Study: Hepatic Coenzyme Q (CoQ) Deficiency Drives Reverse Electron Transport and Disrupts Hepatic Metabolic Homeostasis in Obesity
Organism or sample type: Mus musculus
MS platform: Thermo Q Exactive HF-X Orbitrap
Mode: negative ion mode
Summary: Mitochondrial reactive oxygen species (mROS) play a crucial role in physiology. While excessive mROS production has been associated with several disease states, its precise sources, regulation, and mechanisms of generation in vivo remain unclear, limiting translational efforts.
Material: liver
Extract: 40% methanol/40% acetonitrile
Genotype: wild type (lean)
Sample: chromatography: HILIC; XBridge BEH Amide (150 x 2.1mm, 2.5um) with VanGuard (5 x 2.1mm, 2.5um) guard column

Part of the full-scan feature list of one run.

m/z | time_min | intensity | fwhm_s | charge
310.935 | 7.03 | 6.6e4 | 15 | -
328.985 | 7.03 | 5.6e4 | 15 | -
235.920 | 7.03 | 5.2e4 | 17 | -
256.923 | 7.03 | 4.0e4 | 21 | -
297.937 | 7.03 | 3.7e4 | 20 | -
220.945 | 7.03 | 3.0e4 | 15 | -
182.922 | 7.03 | 2.8e4 | 14 | -
286.917 | 7.03 | 2.5e4 | 16 | -
434.949 | 7.03 | 2.3e4 | 13 | -
202.982 | 7.03 | 2.1e4 | 27 | -
410.988 | 7.03 | 2.0e4 | 13 | -
131.047 | 7.03 | 2.0e4 | 15 | -
299.933 | 7.03 | 2.0e4 | 24 | -
243.903 | 7.03 | 1.9e4 | 17 | -
262.956 | 7.03 | 1.8e4 | 13 | -
444.963 | 7.03 | 1.7e4 | 11 | -
206.950 | 7.03 | 1.6e4 | 13 | -
328.665 | 7.03 | 1.5e4 | 13 | -
402.888 | 7.03 | 1.5e4 | 16 | -
302.948 | 7.03 | 1.5e4 | 12 | -
239.912 | 7.06 | 1.7e5 | 23 | -
200.054 | 7.06 | 6.4e4 | 16 | -
240.965 | 7.06 | 4.4e4 | 17 | 1
382.844 | 7.06 | 4.1e4 | 20 | 1
224.024 | 7.06 | 3.0e4 | 8 | -
345.016 | 7.06 | 2.3e4 | 15 | -
175.953 | 7.06 | 2.3e4 | 16 | -
386.922 | 7.06 | 2.2e4 | 12 | -
294.888 | 7.06 | 2.2e4 | 23 | -
119.055 | 7.06 | 2.1e4 | 19 | -
458.910 | 7.06 | 1.8e4 | 12 | -
216.924 | 7.06 | 1.8e4 | 13 | -
452.893 | 7.06 | 1.7e4 | 12 | -
400.869 | 7.06 | 1.6e4 | 11 | -
179.945 | 7.08 | 1.8e5 | 34 | -
241.907 | 7.08 | 9.8e4 | 20 | -
181.941 | 7.08 | 8.9e4 | 17 | -
100.986 | 7.08 | 7.4e4 | 16 | -
337.078 | 7.08 | 4.7e4 | 9 | -
262.910 | 7.08 | 3.3e4 | 28 | -
118.897 | 7.08 | 3.3e4 | 20 | -
198.954 | 7.08 | 2.4e4 | 16 | -
214.985 | 7.08 | 1.6e4 | 13 | -
202.034 | 7.08 | 1.5e4 | 13 | -
237.916 | 7.10 | 1.5e5 | 31 | -
242.904 | 7.10 | 1.1e5 | 17 | -
298.933 | 7.10 | 1.1e5 | 20 | -
378.852 | 7.10 | 1.1e5 | 20 | 1
258.918 | 7.10 | 1.1e5 | 17 | -
298.879 | 7.10 | 1.0e5 | 20 | -
116.900 | 7.10 | 1.0e5 | 46 | -
228.932 | 7.10 | 9.6e4 | 17 | -
260.914 | 7.10 | 8.4e4 | 19 | -
314.894 | 7.10 | 6.4e4 | 21 | -
300.875 | 7.10 | 5.9e4 | 19 | -
232.925 | 7.10 | 5.6e4 | 16 | -
296.883 | 7.10 | 5.2e4 | 20 | -
280.957 | 7.10 | 4.9e4 | 15 | -
346.929 | 7.10 | 3.7e4 | 13 | -
312.898 | 7.10 | 3.7e4 | 22 | -
160.935 | 7.10 | 3.5e4 | 38 | -
262.949 | 7.10 | 3.5e4 | 24 | -
362.960 | 7.10 | 3.4e4 | 13 | -
330.663 | 7.10 | 3.1e4 | 19 | -
204.914 | 7.10 | 2.9e4 | 15 | -
304.918 | 7.10 | 2.8e4 | 13 | -
428.932 | 7.10 | 2.6e4 | 13 | -
295.941 | 7.10 | 2.4e4 | 17 | -
370.890 | 7.10 | 2.2e4 | 12 | -
259.918 | 7.10 | 2.1e4 | 13 | -
116.973 | 7.10 | 1.8e4 | 13 | -
299.879 | 7.10 | 1.7e4 | 17 | -
282.955 | 7.10 | 1.7e4 | 15 | -
319.919 | 7.10 | 1.6e4 | 17 | -
156.943 | 7.13 | 1.4e5 | 29 | -
177.949 | 7.13 | 1.3e5 | 20 | -
188.940 | 7.13 | 9.7e4 | 17 | -
376.856 | 7.13 | 9.4e4 | 21 | -
194.906 | 7.13 | 8.0e4 | 8 | -
145.015 | 7.13 | 6.6e4 | 15 | -
116.899 | 7.13 | 6.4e4 | 46 | -
181.917 | 7.13 | 4.1e4 | 11 | -
376.907 | 7.13 | 3.2e4 | 13 | -
144.976 | 7.13 | 3.0e4 | 11 | -
158.044 | 7.13 | 2.3e4 | 15 | -
134.973 | 7.13 | 1.9e4 | 17 | -
268.852 | 7.13 | 1.7e4 | 67 | -
195.906 | 7.13 | 1.7e4 | 15 | -
154.948 | 7.15 | 1.5e5 | 17 | -
162.960 | 7.15 | 1.1e5 | 16 | -
176.984 | 7.15 | 7.0e4 | 79 | -
173.958 | 7.15 | 5.5e4 | 16 | -
142.996 | 7.15 | 5.2e4 | 15 | -
322.968 | 7.15 | 5.2e4 | 15 | -
352.946 | 7.15 | 5.1e4 | 15 | -
294.904 | 7.15 | 4.0e4 | 15 | -
338.999 | 7.15 | 4.0e4 | 15 | -
232.979 | 7.15 | 3.5e4 | 21 | -
101.025 | 7.15 | 3.4e4 | 20 | -
368.977 | 7.15 | 3.3e4 | 15 | -
